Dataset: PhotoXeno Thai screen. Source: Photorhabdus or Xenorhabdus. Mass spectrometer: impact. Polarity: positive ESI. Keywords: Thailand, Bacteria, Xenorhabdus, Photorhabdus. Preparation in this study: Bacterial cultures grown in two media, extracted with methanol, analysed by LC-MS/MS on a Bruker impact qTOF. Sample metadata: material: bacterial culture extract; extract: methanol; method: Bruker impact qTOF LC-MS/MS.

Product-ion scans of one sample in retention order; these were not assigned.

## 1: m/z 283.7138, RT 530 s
peak_mz  I(rel)
220.088  100.0
192.093  28.2
221.092  19.0
205.101  17.3
203.085  16.3
235.111  13.2
204.091  6.5
193.097  6.2
191.087  5.3
268.261  5.3
129.103  4.2
202.077  4.1

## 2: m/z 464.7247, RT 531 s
peak_mz  I(rel)
464.728  100.0
415.194  47.7
333.252  39.5
276.710  37.1
389.794  28.9
415.696  22.2
358.653  21.8
326.243  15.4
274.191  14.8
220.168  13.5
392.191  13.3
213.158  6.5
416.198  6.3
439.330  6.3
333.752  5.2
142.085  5.1
453.342  4.9
359.155  4.7
196.132  4.5
392.692  3.8
340.259  3.6
185.164  3.2
114.090  3.1
393.190  2.9
391.174  2.3
190.121  2.1
416.697  2.1
442.718  2.0

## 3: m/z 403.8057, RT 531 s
peak_mz  I(rel)
220.168  100.0
326.244  85.6
276.710  81.8
100.111  70.1
340.260  49.5
277.211  32.5
249.196  29.0
196.133  27.7
340.761  23.9
283.718  20.8
327.247  19.6
213.160  17.2
142.086  16.8
150.129  16.2
227.176  12.2
114.090  10.6
284.218  9.4
185.165  8.5
277.712  7.4
210.148  7.3
101.114  7.2
250.200  7.0
341.262  6.8
221.170  6.4
235.180  6.2
164.127  4.7
197.137  4.3

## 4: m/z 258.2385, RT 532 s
peak_mz  I(rel)
95.084  100.0
238.253  57.2
109.100  33.1
97.100  16.6
239.255  12.3
96.087  9.0
123.116  7.5
156.174  4.7
142.159  4.2

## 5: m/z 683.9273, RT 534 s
peak_mz  I(rel)
384.249  100.0
267.170  93.7
285.180  65.7
343.197  62.3
497.333  59.1
329.182  51.3
398.264  51.2
201.123  36.4
511.348  34.3
187.107  30.6
356.254  25.5
577.361  22.9
385.252  20.9
683.931  19.9
498.336  19.3
442.266  17.3
610.414  17.0
196.134  16.3
268.175  15.5
370.269  15.2
577.865  14.6
214.144  13.8
656.397  13.8
344.200  12.7
512.350  12.5
399.268  11.9
286.184  11.5
541.844  11.5

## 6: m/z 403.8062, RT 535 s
peak_mz  I(rel)
276.709  100.0
100.111  94.6
220.168  84.5
326.243  75.3
340.260  55.7
277.211  50.2
249.196  33.5
196.133  30.4
340.762  26.7
327.246  19.5
142.086  15.8
283.717  14.7
227.175  14.5
150.129  14.3
213.159  13.0
341.260  9.6
284.219  8.6
235.179  8.1
114.090  7.7
101.114  7.6
347.266  7.4
234.182  7.1
185.166  6.7
250.199  6.5
277.712  5.8
347.771  5.6
197.136  5.3
255.171  5.0

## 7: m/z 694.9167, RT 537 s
peak_mz  I(rel)
384.250  100.0
343.198  66.9
267.171  66.3
201.124  62.3
694.918  53.7
497.334  50.6
357.213  46.7
398.266  44.4
285.179  40.0
356.255  29.9
187.107  27.4
511.343  26.6
395.167  26.0
215.140  25.3
358.218  24.8
196.136  23.9
385.249  22.8
399.269  21.7
370.272  20.5
498.333  20.1
670.412  20.1
272.161  19.9
268.177  19.6
214.144  18.9
691.429  17.8
186.149  17.5
610.418  16.7
456.281  16.6

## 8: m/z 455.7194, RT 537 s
peak_mz  I(rel)
455.723  100.0
406.189  63.2
406.690  30.8
383.186  21.1
350.149  11.6
383.687  9.5
407.192  6.5
374.181  3.1
349.156  2.9
384.189  2.7
358.654  2.7
350.651  2.5

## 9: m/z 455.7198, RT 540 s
peak_mz  I(rel)
455.723  100.0
406.189  66.9
406.691  30.5
383.186  20.9
350.149  10.8
383.688  10.1
407.192  9.0
349.155  2.9
358.653  2.8

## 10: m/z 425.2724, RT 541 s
peak_mz  I(rel)
425.276  100.0
165.103  76.2
328.221  71.8
193.097  45.4
211.144  43.6
98.057  40.1
329.223  33.0
183.151  27.3
126.090  26.4
167.116  24.2
231.171  24.2
256.266  20.3
168.122  19.4
308.197  18.1
114.087  17.6
158.049  15.4
194.100  15.4
267.179  15.4
229.156  14.5
281.205  14.1
184.150  13.2
126.054  12.8
281.157  12.8
306.046  12.3
351.347  12.3
393.186  12.3
140.895  11.9
167.058  11.9

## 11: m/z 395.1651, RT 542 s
peak_mz  I(rel)
395.167  100.0
119.085  63.7
210.147  41.3
227.178  36.6
283.719  36.6
142.085  34.9
149.021  34.2
100.111  32.0
114.090  29.2
185.165  27.4
195.062  27.1
120.080  23.8
326.235  21.0
206.094  18.9
220.167  18.5
107.084  17.8
157.139  16.0
223.094  15.7
103.051  14.2
128.106  14.2
199.184  14.2
265.271  13.9
133.065  12.8
327.244  12.8
340.257  12.8
95.048  12.1
213.161  11.4
363.263  11.4

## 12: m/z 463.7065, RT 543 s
peak_mz  I(rel)
391.173  100.0
392.173  74.5
463.711  71.8
391.675  47.2
392.674  35.8
393.174  28.1
190.123  20.3
393.672  19.4
461.330  18.6
382.669  18.0
382.170  15.4
370.148  14.6
383.167  13.5
419.683  11.8
390.675  11.5
119.084  10.4
414.175  9.8
384.164  9.5
326.245  9.5
405.172  9.4
413.179  8.8
406.674  8.7
405.671  8.6
406.169  8.2
461.834  7.7
400.190  7.5
120.080  7.3
327.249  6.8

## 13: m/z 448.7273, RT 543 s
peak_mz  I(rel)
333.252  100.0
276.710  93.9
220.167  53.7
326.244  53.4
389.794  46.5
333.753  39.6
235.180  37.1
277.211  27.8
439.327  26.0
390.296  22.0
142.085  19.8
196.133  19.6
213.159  13.2
327.247  10.0
114.090  8.3
334.255  7.6
440.330  6.4
185.165  6.0
236.184  5.5
227.175  5.2
277.712  5.2
390.796  4.7
340.261  4.4

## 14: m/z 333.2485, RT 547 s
peak_mz  I(rel)
220.168  100.0
331.274  98.0
185.164  58.2
114.090  54.9
213.159  52.9
171.148  52.3
256.264  51.0
275.250  43.8
260.196  42.5
130.085  38.6
178.909  32.7
179.963  32.0
326.244  32.0
290.171  31.4
130.127  30.7
276.710  30.1
199.149  28.8
156.944  27.4
107.085  24.8
147.111  24.8
115.035  24.2
135.082  24.2
142.087  24.2
129.102  23.5
212.175  23.5
257.266  23.5
328.240  22.9
188.147  22.2

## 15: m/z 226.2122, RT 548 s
peak_mz  I(rel)
134.955  100.0
97.100  98.9
181.096  76.3
184.204  49.4
125.072  46.2
126.967  39.8
191.087  37.6
119.949  36.6
131.975  36.6
145.929  35.5
158.010  34.4
203.081  34.4
144.986  32.3
169.100  32.3
105.043  31.2
117.055  31.2
153.953  31.2
222.183  31.2
123.079  30.1
163.942  30.1
100.109  29.0
128.936  29.0
146.957  29.0
118.940  28.0
224.235  28.0
107.087  26.9
161.060  26.9
164.965  26.9

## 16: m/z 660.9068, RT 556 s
peak_mz  I(rel)
370.233  100.0
253.155  69.2
483.317  46.7
342.238  40.2
271.165  37.7
129.101  19.7
371.237  18.7
329.183  17.0
554.341  16.9
660.910  16.9
214.143  13.5
561.350  12.4
143.117  12.0
343.243  11.6
187.107  10.9
484.319  10.9
182.117  10.7
196.133  10.2
651.901  9.4
186.149  9.2
652.404  9.1
254.157  8.9
554.843  8.6
200.129  7.9
541.335  7.8
561.851  7.5
270.182  6.4
428.246  6.4

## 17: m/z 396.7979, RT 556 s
peak_mz  I(rel)
283.716  100.0
340.259  85.3
100.112  58.0
142.086  36.3
227.175  32.4
196.130  30.0
284.216  28.8
213.165  24.0
276.712  22.8
220.167  22.5
114.090  19.8
255.170  17.7
341.265  17.7
285.285  17.4
396.803  17.1
380.269  13.8
158.988  13.5
375.294  12.9
185.165  12.6
199.185  12.3
362.994  11.7
372.713  11.7
305.993  11.1
156.101  10.8
175.076  10.8
209.985  10.8
170.052  10.5
183.995  10.5

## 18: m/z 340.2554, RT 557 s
peak_mz  I(rel)
100.110  100.0
220.088  62.6
206.938  57.8
97.100  55.4
210.146  55.4
134.955  48.2
184.950  48.2
295.272  48.2
131.001  47.0
338.318  47.0
296.290  44.6
211.075  40.9
95.084  39.8
142.084  38.5
261.117  38.5
327.707  37.3
126.048  36.1
170.129  36.1
117.001  34.9
141.088  34.9
205.195  34.9
265.016  34.9
103.010  33.7
111.041  33.7
161.001  33.7
173.136  33.7
183.084  33.7
196.135  33.7

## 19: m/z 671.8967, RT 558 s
peak_mz  I(rel)
253.154  100.0
370.233  81.8
214.144  69.0
129.101  63.9
196.132  60.4
342.238  49.2
671.898  47.2
186.149  34.6
271.165  30.2
565.333  29.4
483.319  19.2
565.831  18.9
95.084  18.3
487.288  18.2
254.156  18.0
114.053  17.1
371.238  16.7
537.322  16.3
270.182  13.5
324.228  13.5
487.789  11.7
143.117  11.4
143.081  9.9
662.890  9.8
351.164  9.5
130.106  9.2
215.145  8.6
536.823  8.6

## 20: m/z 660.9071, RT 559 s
peak_mz  I(rel)
370.233  100.0
483.317  56.1
342.238  41.6
253.155  38.8
214.144  35.7
554.343  33.7
129.101  28.1
371.236  26.0
554.845  20.9
271.165  19.8
660.910  18.7
186.149  18.5
329.181  17.2
484.319  14.8
651.907  12.2
196.132  10.9
428.250  9.6
596.400  8.7
187.107  8.2
652.405  8.2
270.182  8.1
555.342  7.9
343.242  7.8
324.228  7.6
525.831  6.4
254.157  5.9
642.380  5.8
476.297  5.6

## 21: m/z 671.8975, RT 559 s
peak_mz  I(rel)
671.898  100.0
370.233  72.8
214.143  36.2
565.335  35.4
342.238  32.7
253.154  32.2
129.101  27.1
483.317  27.0
186.149  20.6
487.288  17.0
565.833  14.2
371.235  14.0
271.165  13.9
566.334  12.9
662.895  12.0
196.134  10.4
536.822  9.5
640.883  8.1
343.242  7.4
537.324  7.2
663.397  7.0
324.227  6.0
352.225  5.6
157.096  5.5
430.743  5.2
663.900  5.2
487.789  4.7
572.339  4.6

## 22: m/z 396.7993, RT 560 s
peak_mz  I(rel)
142.084  100.0
283.716  91.7
340.258  83.3
227.176  69.1
220.168  63.0
340.762  51.1
326.244  49.8
393.298  37.5
276.711  35.3
277.212  33.9
213.158  31.3
196.133  30.4
185.164  26.4
114.090  26.0
393.274  23.8
128.106  22.9
341.261  22.9
326.285  22.5
156.101  22.0
100.109  21.6
290.224  21.6
394.316  21.6
284.724  20.3
143.088  19.8
240.184  19.4
395.167  17.6
396.800  17.6
214.055  17.2

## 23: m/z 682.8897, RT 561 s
peak_mz  I(rel)
682.891  100.0
679.883  58.9
680.388  42.8
680.887  19.2
326.242  9.2
679.513  6.1
340.256  5.2
370.234  5.0
439.328  2.7
680.509  2.6
680.464  2.6

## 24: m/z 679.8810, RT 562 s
peak_mz  I(rel)
679.884  100.0
326.245  13.0
196.134  11.6
437.193  10.5
439.330  8.1
270.278  6.4
672.403  5.9
327.248  5.0
370.232  5.0
253.154  4.4
210.149  4.4
671.899  4.1
658.368  4.0
384.251  4.0
252.268  3.8
186.148  3.6
342.240  3.3
572.333  3.1
649.370  3.0
670.878  3.0
673.876  3.0
129.103  2.9
657.873  2.9
472.707  2.7
213.160  2.7
453.337  2.7
214.143  2.6
473.213  2.6

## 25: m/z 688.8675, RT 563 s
peak_mz  I(rel)
688.872  100.0
187.109  46.5
686.888  40.3
196.133  27.7
252.268  26.2
253.153  26.0
684.386  24.2
253.273  19.7
129.102  16.8
665.853  16.8
329.181  15.7
483.315  14.1
342.241  13.9
186.145  12.8
669.858  12.5
679.362  12.5
182.116  12.3
404.706  12.3
572.827  12.3
370.235  11.9
383.105  11.6
665.355  11.4
657.838  11.2
185.164  11.0
643.839  11.0
95.085  10.7
532.796  10.7
214.141  10.5

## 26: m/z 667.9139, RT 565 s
peak_mz  I(rel)
370.234  100.0
129.101  71.2
253.155  67.5
196.133  51.9
342.239  49.3
483.314  38.4
371.236  36.6
214.145  36.0
201.123  34.9
186.148  27.4
271.165  23.6
143.081  20.5
343.199  18.2
267.171  18.0
95.084  17.5
326.244  16.1
324.229  15.8
240.135  15.5
325.191  14.6
561.346  14.0
270.181  13.5
182.117  11.1
225.157  11.1
254.158  10.7
272.166  10.5
298.179  10.4
561.855  10.4
442.265  10.3

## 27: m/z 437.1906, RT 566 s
peak_mz  I(rel)
437.194  100.0
435.309  19.9
303.121  12.3
120.080  7.2
190.121  5.5
143.116  5.4
367.174  4.7
301.078  3.5
183.148  3.3
184.879  3.0
369.175  2.9
359.674  2.8
136.989  2.8
216.073  2.6
297.244  2.6
391.691  2.6
95.085  2.5
119.085  2.5
221.130  2.5
311.126  2.5
367.682  2.5
199.064  2.3
248.100  2.3
103.053  2.3
345.184  2.3
389.198  2.3
366.174  2.2
129.101  2.1

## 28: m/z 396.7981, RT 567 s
peak_mz  I(rel)
276.711  100.0
354.162  97.5
393.296  93.8
395.167  74.1
358.934  70.4
227.176  66.7
394.295  65.4
277.214  55.6
197.132  50.6
284.104  49.4
318.979  49.4
238.250  48.1
377.308  48.1
326.243  46.9
378.311  46.9
230.913  45.7
341.282  45.7
196.109  44.4
220.085  44.4
360.274  44.4
132.099  42.0
286.096  42.0
342.289  40.7
162.029  39.5
237.128  38.3
329.244  38.3
195.062  37.0
333.260  37.0

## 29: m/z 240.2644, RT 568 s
peak_mz  I(rel)
120.081  100.0
226.073  71.8
162.975  42.7
204.984  34.4
204.097  33.6
98.059  32.1
183.051  31.3
133.995  29.0
160.911  28.3
127.050  27.5
105.070  25.2
151.028  25.2
137.058  23.7
143.970  23.7
153.026  23.7
195.148  23.7
107.964  22.9
191.085  22.9
221.033  22.9
184.065  22.1
160.079  21.4
217.146  20.6
149.097  19.8
156.888  19.8
180.067  19.8
181.076  19.8
105.043  19.1
137.022  19.1

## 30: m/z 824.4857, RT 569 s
peak_mz  I(rel)
425.276  100.0
426.279  23.6
253.154  20.5
328.223  18.9
407.265  17.6
637.370  16.7
120.080  16.3
308.197  15.4
824.487  14.5
655.378  11.3
211.144  10.9
372.228  9.2
172.112  8.8
400.223  8.2
183.149  7.4
796.493  6.9
638.373  6.1
271.166  5.1
142.122  5.0
195.113  5.0
280.202  5.0
572.344  4.9
245.127  4.8
170.117  4.4
231.170  4.2
408.269  4.0
656.381  4.0
